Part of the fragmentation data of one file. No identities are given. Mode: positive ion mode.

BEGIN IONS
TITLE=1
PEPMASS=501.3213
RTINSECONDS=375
501.321 999
END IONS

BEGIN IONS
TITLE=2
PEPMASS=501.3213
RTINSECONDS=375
465.300 999
END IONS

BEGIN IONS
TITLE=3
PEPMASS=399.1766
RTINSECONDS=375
399.177 974
366.234 268
365.232 999
END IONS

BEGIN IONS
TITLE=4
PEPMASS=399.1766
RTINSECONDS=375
399.177 999
92.026 312
END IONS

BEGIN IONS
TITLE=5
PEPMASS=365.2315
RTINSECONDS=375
365.232 999
END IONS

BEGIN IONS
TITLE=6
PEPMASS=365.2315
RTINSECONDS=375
273.184 892
92.026 999
END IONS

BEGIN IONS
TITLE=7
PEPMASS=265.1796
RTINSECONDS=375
256.960 223
247.005 118
245.027 132
242.983 92
240.988 999
236.976 301
227.983 102
223.944 275
219.973 322
219.010 169
204.001 445
199.988 221
195.949 106
191.978 131
176.009 216
171.993 84
167.013 113
162.974 91
END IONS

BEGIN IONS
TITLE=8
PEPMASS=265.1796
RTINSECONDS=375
241.954 142
223.943 554
200.953 46
196.957 37
179.953 164
161.943 97
152.930 33
151.958 113
150.952 42
118.925 38
105.917 31
90.948 75
72.938 56
71.930 66
62.019 999
61.011 58
55.935 59
END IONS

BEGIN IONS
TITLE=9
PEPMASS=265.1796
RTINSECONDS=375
241.954 126
223.943 523
200.952 34
196.957 39
179.954 154
161.943 74
151.959 109
134.956 37
134.920 34
118.925 38
105.917 38
90.948 50
79.022 34
72.938 75
71.930 120
62.019 999
61.011 73
55.935 65
END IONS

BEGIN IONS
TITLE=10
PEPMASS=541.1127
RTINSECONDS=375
541.114 999
END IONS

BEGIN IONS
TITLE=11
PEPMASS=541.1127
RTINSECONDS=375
541.112 999
389.101 425
92.027 321
END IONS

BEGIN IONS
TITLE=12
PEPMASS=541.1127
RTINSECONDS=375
541.114 999
389.102 717
END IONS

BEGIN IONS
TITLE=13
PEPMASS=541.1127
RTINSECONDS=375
541.113 999
389.103 440
END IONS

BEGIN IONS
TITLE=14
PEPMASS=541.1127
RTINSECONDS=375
541.112 654
92.029 999
END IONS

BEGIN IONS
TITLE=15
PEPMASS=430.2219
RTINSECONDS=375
430.222 925
400.179 232
399.177 974
366.234 268
365.232 999
END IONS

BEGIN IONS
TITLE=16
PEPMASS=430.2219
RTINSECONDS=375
330.169 930
98.060 999
END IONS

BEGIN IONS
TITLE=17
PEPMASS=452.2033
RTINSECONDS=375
452.204 999
400.179 126
399.177 531
366.234 146
365.232 544
END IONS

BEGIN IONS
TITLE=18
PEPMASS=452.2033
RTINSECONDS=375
452.203 999
352.152 259
92.029 119
END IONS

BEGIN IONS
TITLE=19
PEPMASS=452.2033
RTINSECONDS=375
452.205 999
352.152 241
END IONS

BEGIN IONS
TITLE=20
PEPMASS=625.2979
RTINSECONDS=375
463.230 943
423.079 955
381.070 999
363.059 710
END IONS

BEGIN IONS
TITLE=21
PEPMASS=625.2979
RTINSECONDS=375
625.293 999
423.081 551
381.069 600
363.057 399
92.026 645
END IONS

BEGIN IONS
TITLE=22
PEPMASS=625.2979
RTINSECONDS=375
381.071 999
END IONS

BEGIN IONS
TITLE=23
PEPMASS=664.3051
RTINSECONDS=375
625.295 718
423.082 738
381.071 999
363.060 732
END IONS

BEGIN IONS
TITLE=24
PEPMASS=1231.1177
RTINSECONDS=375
1231.118 113
1228.668 55
1214.651 74
1213.649 275
1212.646 667
1211.642 999
1031.579 79
665.308 167
664.305 520
645.811 53
634.787 54
634.286 108
633.786 91
633.285 156
626.802 55
626.301 194
625.800 490
625.298 740
END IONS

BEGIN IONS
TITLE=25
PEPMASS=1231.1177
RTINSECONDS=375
1129.561 269
1009.559 348
1009.041 999
1008.553 935
847.878 266
823.450 267
805.444 425
687.172 298
585.138 398
467.139 271
423.083 380
407.369 512
381.072 430
279.039 306
END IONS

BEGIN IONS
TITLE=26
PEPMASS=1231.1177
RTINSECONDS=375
1008.539 999
END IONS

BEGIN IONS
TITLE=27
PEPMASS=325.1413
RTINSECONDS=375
325.140 999
79.022 154
END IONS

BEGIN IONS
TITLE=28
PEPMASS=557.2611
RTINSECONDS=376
557.257 977
279.038 999
END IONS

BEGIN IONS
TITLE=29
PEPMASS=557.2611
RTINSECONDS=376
557.260 850
279.039 999
END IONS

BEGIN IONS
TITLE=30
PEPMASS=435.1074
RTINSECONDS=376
435.107 999
262.114 160
END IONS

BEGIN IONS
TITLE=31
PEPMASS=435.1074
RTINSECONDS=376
435.107 999
421.091 131
376.056 114
344.069 108
121.028 181
92.026 114
END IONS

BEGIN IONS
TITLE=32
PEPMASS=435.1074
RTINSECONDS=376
435.107 999
121.028 143
92.029 104
END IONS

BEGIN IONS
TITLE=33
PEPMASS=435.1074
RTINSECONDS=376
435.107 999
END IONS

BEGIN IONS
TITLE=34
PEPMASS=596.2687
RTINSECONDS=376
596.269 999
558.264 210
557.261 992
471.171 324
426.347 118
425.342 593
309.118 407
END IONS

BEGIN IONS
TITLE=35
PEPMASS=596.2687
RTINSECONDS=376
557.765 684
557.260 700
279.039 999
237.028 576
219.017 565
85.029 540
END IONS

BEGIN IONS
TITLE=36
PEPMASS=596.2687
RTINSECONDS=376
557.256 999
END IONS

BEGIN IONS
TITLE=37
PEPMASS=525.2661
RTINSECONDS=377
525.267 259
486.278 193
485.274 745
436.110 301
435.107 999
END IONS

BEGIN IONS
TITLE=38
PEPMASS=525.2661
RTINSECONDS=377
525.266 999
END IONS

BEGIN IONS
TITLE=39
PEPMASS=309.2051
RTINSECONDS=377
309.205 447
288.225 166
287.222 999
279.196 54
276.204 49
275.201 323
270.215 78
269.211 478
251.201 196
END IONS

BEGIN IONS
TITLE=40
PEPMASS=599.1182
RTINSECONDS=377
599.115 999
END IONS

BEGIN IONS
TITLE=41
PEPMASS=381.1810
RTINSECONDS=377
381.181 999
END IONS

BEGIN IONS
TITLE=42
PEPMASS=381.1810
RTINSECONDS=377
381.181 999
321.160 237
END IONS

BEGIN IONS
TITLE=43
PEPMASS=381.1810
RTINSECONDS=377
381.182 999
92.025 389
END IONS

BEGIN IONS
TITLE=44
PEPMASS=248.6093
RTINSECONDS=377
248.609 335
248.136 156
247.133 999
END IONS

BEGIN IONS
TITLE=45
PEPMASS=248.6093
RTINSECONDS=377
202.131 229
201.128 172
188.997 248
187.001 278
186.043 428
184.977 222
181.038 366
173.096 326
163.028 999
159.006 207
145.017 296
END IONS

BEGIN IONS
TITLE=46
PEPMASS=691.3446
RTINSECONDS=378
357.167 999
END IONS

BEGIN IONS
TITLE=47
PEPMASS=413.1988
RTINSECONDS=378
413.199 338
401.152 63
376.212 47
374.672 92
304.090 163
275.089 49
273.070 56
269.122 35
266.082 46
265.084 400
248.136 156
247.133 999
246.047 32
237.101 42
229.122 75
END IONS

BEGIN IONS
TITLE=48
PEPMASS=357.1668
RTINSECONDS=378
357.167 999
92.027 41
END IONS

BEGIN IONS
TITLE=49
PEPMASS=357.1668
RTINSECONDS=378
357.167 999
92.026 17
END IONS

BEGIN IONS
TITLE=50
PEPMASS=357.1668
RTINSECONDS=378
357.167 999
END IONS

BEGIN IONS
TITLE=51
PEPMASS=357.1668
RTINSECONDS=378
357.166 999
END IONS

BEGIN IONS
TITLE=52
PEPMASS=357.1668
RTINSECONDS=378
357.167 999
92.029 199
END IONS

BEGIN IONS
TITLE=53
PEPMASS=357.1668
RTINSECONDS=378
357.168 999
END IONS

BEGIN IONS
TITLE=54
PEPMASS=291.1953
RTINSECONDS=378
101.004 999
END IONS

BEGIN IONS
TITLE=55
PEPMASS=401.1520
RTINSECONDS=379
401.152 63
399.197 228
398.194 938
394.164 83
393.166 309
391.150 191
374.672 92
373.140 137
348.180 71
304.090 163
267.103 551
265.084 400
249.111 102
248.136 156
247.133 999
245.117 149
236.082 90
229.122 75
END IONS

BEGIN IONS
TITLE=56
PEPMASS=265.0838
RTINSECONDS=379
265.084 999
263.068 243
249.111 198
247.092 104
246.120 38
245.117 290
237.083 31
236.082 175
235.086 27
227.032 29
225.032 46
219.138 111
201.127 104
173.096 45
END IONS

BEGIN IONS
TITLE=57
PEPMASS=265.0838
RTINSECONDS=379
241.954 122
223.943 584
221.015 213
199.112 66
179.953 149
179.023 62
161.943 68
161.012 185
151.959 98
143.001 56
90.948 55
79.022 240
72.938 55
71.930 110
69.034 55
62.019 999
61.011 78
55.935 73
END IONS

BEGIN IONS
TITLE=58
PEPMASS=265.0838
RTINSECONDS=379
241.954 140
223.943 579
223.031 98
221.015 236
199.112 77
179.954 179
161.943 64
161.012 174
151.959 125
143.002 70
90.948 98
79.022 329
72.938 67
71.930 114
69.034 86
62.019 999
61.011 93
55.935 62
END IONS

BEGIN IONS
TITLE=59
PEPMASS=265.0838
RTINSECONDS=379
241.954 170
223.944 574
221.016 92
196.957 56
179.954 200
161.943 67
161.011 69
151.959 119
136.935 47
118.925 47
105.917 50
90.948 70
79.022 147
72.938 56
71.930 105
62.019 999
61.011 86
55.935 58
END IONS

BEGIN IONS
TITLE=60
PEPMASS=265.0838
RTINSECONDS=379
241.954 159
223.943 545
223.031 60
221.016 77
200.952 60
196.957 62
179.953 148
161.943 79
161.012 72
151.959 129
150.951 49
90.948 90
79.022 149
72.938 75
71.930 124
62.019 999
61.011 77
55.935 56
END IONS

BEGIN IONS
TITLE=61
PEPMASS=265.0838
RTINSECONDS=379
241.954 153
223.944 525
200.952 55
179.954 150
178.946 43
161.944 55
151.959 100
150.951 50
136.936 53
118.925 55
105.917 38
90.948 87
79.022 49
72.938 45
71.930 116
62.019 999
61.012 64
55.935 80
END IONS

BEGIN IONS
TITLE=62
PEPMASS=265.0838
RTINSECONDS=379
241.953 113
223.943 554
196.957 43
179.954 184
161.943 79
151.958 124
150.951 35
142.950 38
134.919 49
118.924 41
105.917 52
90.948 70
79.021 61
72.938 66
71.930 125
62.019 999
61.011 71
55.935 63
END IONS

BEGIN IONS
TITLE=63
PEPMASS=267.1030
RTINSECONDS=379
267.103 551
265.084 400
249.111 102
248.136 156
247.133 999
246.047 32
245.117 149
237.101 42
236.082 90
229.122 75
219.138 57
201.127 53
END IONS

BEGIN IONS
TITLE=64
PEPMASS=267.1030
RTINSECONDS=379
225.940 232
223.030 999
173.096 272
163.027 445
161.012 234
92.029 210
79.022 655
64.015 416
END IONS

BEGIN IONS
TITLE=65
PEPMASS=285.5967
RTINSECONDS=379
275.089 49
273.070 56
269.122 35
268.103 36
267.103 551
266.082 46
265.084 400
249.111 102
248.136 156
247.133 999
246.047 32
245.117 149
237.101 42
236.082 90
229.122 75
219.138 57
201.127 53
END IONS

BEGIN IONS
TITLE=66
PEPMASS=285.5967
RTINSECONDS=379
265.084 462
223.030 826
184.976 715
178.066 529
163.028 316
79.021 999
END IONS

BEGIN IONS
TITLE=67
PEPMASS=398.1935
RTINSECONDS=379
398.194 458
393.166 151
391.150 94
381.246 128
380.243 501
373.140 67
358.170 191
357.167 999
353.215 132
352.212 648
331.154 117
304.090 80
267.103 269
265.084 251
249.111 50
248.136 76
247.133 488
245.117 73
END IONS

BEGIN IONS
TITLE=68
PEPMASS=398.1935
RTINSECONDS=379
357.167 999
END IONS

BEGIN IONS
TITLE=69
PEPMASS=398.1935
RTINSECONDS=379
357.167 999
END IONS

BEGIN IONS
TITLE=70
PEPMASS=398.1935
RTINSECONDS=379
357.167 999
END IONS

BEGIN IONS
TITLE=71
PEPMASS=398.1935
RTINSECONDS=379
357.167 999
END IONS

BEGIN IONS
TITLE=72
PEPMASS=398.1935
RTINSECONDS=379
357.168 999
END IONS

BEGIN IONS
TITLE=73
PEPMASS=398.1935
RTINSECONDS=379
357.166 999
END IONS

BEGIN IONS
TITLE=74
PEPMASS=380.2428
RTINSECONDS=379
380.243 501
374.672 45
373.140 67
358.170 191
357.167 999
353.215 132
352.212 648
348.180 35
331.154 117
304.090 80
288.159 30
267.103 269
265.084 251
249.111 50
245.117 73
236.082 44
229.122 37
END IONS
